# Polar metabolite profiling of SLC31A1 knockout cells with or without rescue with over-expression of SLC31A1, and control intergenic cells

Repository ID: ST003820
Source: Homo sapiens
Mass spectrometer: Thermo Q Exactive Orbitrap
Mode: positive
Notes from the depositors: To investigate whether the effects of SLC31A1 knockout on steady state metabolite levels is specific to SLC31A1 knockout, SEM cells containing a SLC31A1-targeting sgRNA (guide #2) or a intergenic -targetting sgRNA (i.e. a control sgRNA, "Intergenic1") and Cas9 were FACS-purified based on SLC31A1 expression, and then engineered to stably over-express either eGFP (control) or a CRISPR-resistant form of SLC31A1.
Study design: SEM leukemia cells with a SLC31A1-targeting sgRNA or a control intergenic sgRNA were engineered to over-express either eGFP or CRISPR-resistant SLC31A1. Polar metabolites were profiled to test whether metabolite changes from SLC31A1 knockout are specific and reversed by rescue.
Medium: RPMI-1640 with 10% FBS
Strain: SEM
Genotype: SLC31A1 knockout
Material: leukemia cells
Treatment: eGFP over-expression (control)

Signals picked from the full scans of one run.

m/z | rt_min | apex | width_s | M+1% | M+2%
564.839 | 18.14 | 4.8e5 | 10 | - | -
796.687 | 18.14 | 3.8e5 | 5 | - | -
648.821 | 18.14 | 3.6e5 | 10 | - | -
754.785 | 18.14 | 3.5e5 | 8 | - | -
732.804 | 18.14 | 3.4e5 | 6 | - | -
370.869 | 18.14 | 3.2e5 | 10 | - | -
570.784 | 18.14 | 2.7e5 | 8 | - | -
730.714 | 18.14 | 2.4e5 | 6 | - | -
478.794 | 18.16 | 2.8e6 | 10 | - | -
418.856 | 18.16 | 2.1e6 | 11 | - | -
584.758 | 18.16 | 1.7e6 | 8 | - | -
518.787 | 18.16 | 1.7e6 | 8 | - | -
268.902 | 18.16 | 1.5e6 | 11 | - | -
312.892 | 18.16 | 1.1e6 | 10 | - | -
456.812 | 18.16 | 1.1e6 | 10 | - | -
480.857 | 18.16 | 9.1e5 | 10 | - | -
624.751 | 18.16 | 7.7e5 | 8 | - | -
690.722 | 18.16 | 7.4e5 | 6 | - | -
562.777 | 18.16 | 6.7e5 | 8 | - | -
668.741 | 18.16 | 5.5e5 | 8 | - | -
646.759 | 18.16 | 5.4e5 | 8 | - | -
228.910 | 18.16 | 5.3e5 | 13 | - | -
624.777 | 18.16 | 3.9e5 | 8 | - | -
708.759 | 18.16 | 3.9e5 | 6 | - | -
480.793 | 18.16 | 3.8e5 | 8 | - | -
686.776 | 18.16 | 3.6e5 | 6 | - | -
752.723 | 18.16 | 3.5e5 | 6 | - | -
730.742 | 18.16 | 3.4e5 | 10 | - | -
640.725 | 18.16 | 3.4e5 | 8 | - | -
226.910 | 18.16 | 2.7e5 | 11 | - | -
586.757 | 18.16 | 2.5e5 | 6 | - | -
144.881 | 18.16 | 2.1e5 | 16 | - | -
520.785 | 18.16 | 2.1e5 | 10 | - | -
774.705 | 18.16 | 2.1e5 | 6 | - | -
118.086 | 18.19 | 2.7e6 | 16 | - | -
350.848 | 18.19 | 1.8e6 | 11 | - | -
434.830 | 18.19 | 1.1e6 | 11 | - | -
452.815 | 18.19 | 8.9e5 | 10 | - | -
540.794 | 18.19 | 5.7e5 | 10 | - | -
414.820 | 18.19 | 5.1e5 | 11 | - | -
518.812 | 18.19 | 4.7e5 | 10 | - | -
558.831 | 18.19 | 4.2e5 | 10 | - | -
706.697 | 18.19 | 3.7e5 | 8 | - | -
684.715 | 18.19 | 3.7e5 | 8 | - | -
602.795 | 18.19 | 3.6e5 | 8 | - | -
580.812 | 18.19 | 3.4e5 | 6 | - | -
664.794 | 18.19 | 2.7e5 | 10 | - | -
702.751 | 18.19 | 2.6e5 | 10 | - | -
640.751 | 18.19 | 2.3e5 | 8 | - | -
746.716 | 18.19 | 2.1e5 | 8 | - | -
602.731 | 18.19 | 1.7e5 | 8 | - | -
346.850 | 18.22 | 1.0e6 | 11 | - | -
534.761 | 18.22 | 8.9e5 | 10 | - | -
600.732 | 18.22 | 7.7e5 | 10 | - | -
496.831 | 18.22 | 6.0e5 | 11 | - | -
578.751 | 18.22 | 4.3e5 | 10 | - | -
496.766 | 18.22 | 3.7e5 | 8 | - | -
412.847 | 18.22 | 3.7e5 | 10 | - | -
662.733 | 18.22 | 3.3e5 | 8 | - | -
556.768 | 18.22 | 2.8e5 | 8 | - | -
618.769 | 18.22 | 2.6e5 | 8 | - | -
352.846 | 18.22 | 2.5e5 | 11 | - | -
722.671 | 18.22 | 2.0e5 | 8 | - | -
348.849 | 18.22 | 1.9e5 | 10 | - | -
144.974 | 18.22 | 1.8e5 | 13 | - | -
428.796 | 18.24 | 2.6e6 | 10 | 4 | 27
494.768 | 18.24 | 1.8e6 | 11 | - | -
240.886 | 18.24 | 1.3e6 | 13 | - | -
450.804 | 18.24 | 8.2e5 | 11 | - | -
616.706 | 18.24 | 7.2e5 | 8 | - | -
284.876 | 18.24 | 6.6e5 | 11 | - | -
472.786 | 18.24 | 6.3e5 | 10 | - | -
550.734 | 18.24 | 5.9e5 | 10 | - | -
144.932 | 18.24 | 4.8e5 | 13 | - | -
328.866 | 18.24 | 4.5e5 | 14 | - | -
512.740 | 18.24 | 3.7e5 | 10 | - | -
362.824 | 18.24 | 3.6e5 | 11 | - | -
700.689 | 18.24 | 3.3e5 | 8 | - | -
144.935 | 18.24 | 3.2e5 | 13 | - | -
534.786 | 18.24 | 3.0e5 | 10 | - | -
160.907 | 18.24 | 3.0e5 | 15 | - | -
468.790 | 18.24 | 2.9e5 | 8 | - | -
594.725 | 18.24 | 2.8e5 | 8 | - | -
536.759 | 18.24 | 2.7e5 | 8 | - | -
552.733 | 18.24 | 2.7e5 | 8 | - | -
574.805 | 18.24 | 2.6e5 | 11 | - | -
242.884 | 18.24 | 2.4e5 | 11 | - | -
678.707 | 18.24 | 2.3e5 | 8 | - | -
618.705 | 18.24 | 2.2e5 | 6 | - | -
490.758 | 18.24 | 2.1e5 | 11 | - | -
656.725 | 18.24 | 2.0e5 | 10 | - | -
694.681 | 18.24 | 1.9e5 | 10 | - | -
596.787 | 18.24 | 1.8e5 | 10 | - | -
656.699 | 18.24 | 1.8e5 | 6 | - | -
716.662 | 18.24 | 1.7e5 | 10 | - | -
444.770 | 18.27 | 1.5e6 | 10 | - | -
510.742 | 18.27 | 1.4e6 | 10 | - | -
366.822 | 18.27 | 1.2e6 | 13 | - | -
243.981 | 18.27 | 8.5e5 | 29 | - | -
80.954 | 18.27 | 7.2e5 | 18 | - | -
